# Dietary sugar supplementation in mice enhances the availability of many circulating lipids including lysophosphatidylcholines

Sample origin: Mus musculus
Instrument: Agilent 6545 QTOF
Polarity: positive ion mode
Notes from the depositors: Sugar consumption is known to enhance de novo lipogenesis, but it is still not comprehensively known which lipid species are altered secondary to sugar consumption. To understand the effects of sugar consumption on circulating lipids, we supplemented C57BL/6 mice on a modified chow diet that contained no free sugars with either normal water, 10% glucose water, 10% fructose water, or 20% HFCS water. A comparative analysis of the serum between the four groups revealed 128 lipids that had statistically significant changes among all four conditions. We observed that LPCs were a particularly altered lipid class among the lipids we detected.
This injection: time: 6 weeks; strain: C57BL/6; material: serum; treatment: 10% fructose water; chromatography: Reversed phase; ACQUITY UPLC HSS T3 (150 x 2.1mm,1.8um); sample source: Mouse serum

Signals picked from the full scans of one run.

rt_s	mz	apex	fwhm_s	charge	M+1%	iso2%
885	339.3	2.6e2	4	-	-	-
886	599.5	1.6e3	6	1	50	-
886	876.6	1.5e3	6	1	45	-
886	859.5	9.7e2	6	1	50	-
886	881.5	1.6e3	6	1	59	19
886	903.5	7.1e2	6	1	61	-
888	1079.5	3.8e2	5	-	-	-
888	701.7	1.1e3	6	1	63	-
888	621.6	8.4e2	7	1	39	-
888	551.3	5.3e2	5	-	-	-
888	440.4	2.7e2	5	-	-	-
889	362.3	1.3e3	6	1	31	-
889	652.5	1.1e3	6	-	-	-
889	660.5	4.1e2	11	-	-	-
890	388.4	1.3e3	5	1	29	-
890	727.7	4.8e2	4	-	-	-
890	731.7	4.8e2	3	-	-	-
890	616.8	3.7e2	9	-	-	-
890	936.6	3.6e2	5	-	-	-
891	653.5	5.6e2	5	-	-	-
892	368.4	6.9e2	6	-	-	-
893	286.9	4.0e2	18	-	-	-
893	892.5	3.5e2	7	-	-	-
894	283.3	8.9e2	122	-	-	-
894	284.3	4.0e2	39	-	-	-
895	716.4	3.9e2	24	-	-	-
895	857.5	7.1e2	5	-	-	-
895	440.4	3.6e2	3	-	-	-
896	575.5	9.2e2	5	1	36	-
896	780.6	5.0e2	9	1	58	-
896	835.5	4.5e2	5	-	-	-
896	570.5	3.9e2	5	-	-	-
896	704.5	3.3e2	12	-	-	-
896	852.6	7.1e2	10	1	56	-
897	902.6	9.5e2	7	1	58	-
897	908.5	6.5e2	6	-	-	-
897	435.4	5.4e2	6	-	-	-
897	444.4	3.7e2	3	-	-	-
897	484.4	3.5e2	24	-	-	-
898	470.4	6.1e2	6	-	-	-
898	805.6	4.8e2	6	-	-	-
898	675.4	4.2e2	5	-	-	-
898	929.5	4.1e2	5	-	-	-
898	536.5	1.5e3	6	1	39	-
898	697.5	9.2e2	6	1	48	-
898	885.5	6.0e2	6	1	45	-
898	711.5	5.5e2	6	1	63	-
899	689.6	8.5e2	7	1	44	-
899	754.6	7.8e2	5	1	54	-
899	730.5	6.1e2	8	-	-	-
899	907.5	8.9e2	6	-	-	-
899	625.5	8.6e2	6	1	44	-
899	802.5	3.8e2	5	-	-	-
900	653.4	5.9e2	6	1	49	-
900	691.4	4.5e2	5	-	-	-
901	892.5	3.6e2	3	-	-	-
901	518.5	3.8e2	3	-	-	-
902	616.5	5.2e2	71	-	-	-
903	224.9	4.0e2	10	-	-	-
904	304.3	1.2e3	6	-	-	-
904	638.8	3.0e2	4	-	-	-
905	449.4	4.0e2	11	-	-	-
906	792.6	6.2e2	10	-	-	-
906	601.5	3.2e2	2	-	-	-
909	793.6	3.6e2	4	-	-	-
910	1400.8	5.7e2	8	1	90	-
910	1422.8	7.2e2	6	1	73	-
911	733.9	4.2e2	5	-	-	-
911	734.4	3.7e2	4	-	-	-
913	660.5	4.5e2	17	-	-	-
913	704.5	2.9e2	5	-	-	-
914	736.6	4.5e2	15	-	-	-
914	778.5	7.8e2	13	1	49	-
914	469.4	5.6e2	5	-	-	-
915	802.5	1.6e3	8	1	52	27
915	864.5	2.9e2	7	-	-	-
915	870.5	2.7e2	5	-	-	-
915	978.5	3.5e2	4	-	-	-
915	783.6	3.1e2	3	-	-	-
916	517.9	3.0e2	3	-	-	-
916	907.5	4.4e2	5	-	-	-
916	531.4	3.4e2	4	-	-	-
917	625.5	5.9e2	4	-	-	-
917	553.4	4.8e2	3	-	-	-
918	828.6	1.3e3	6	1	47	-
918	902.6	4.3e2	5	1	57	-
918	618.5	3.5e2	4	-	-	-
918	447.3	3.6e2	21	-	-	-
918	908.5	3.5e2	10	-	-	-
920	734.6	9.6e2	6	1	38	-
921	224.9	2.7e2	5	-	-	-
922	332.3	1.1e3	6	-	-	-
922	569.4	3.5e2	4	-	-	-
923	286.9	3.5e2	9	-	-	-
924	829.6	2.6e2	2	-	-	-
925	704.5	3.4e2	7	-	-	-
925	484.4	4.0e2	26	-	-	-
926	284.3	3.6e2	12	-	-	-
927	422.4	6.3e2	6	-	-	-
927	440.4	2.9e2	3	-	-	-
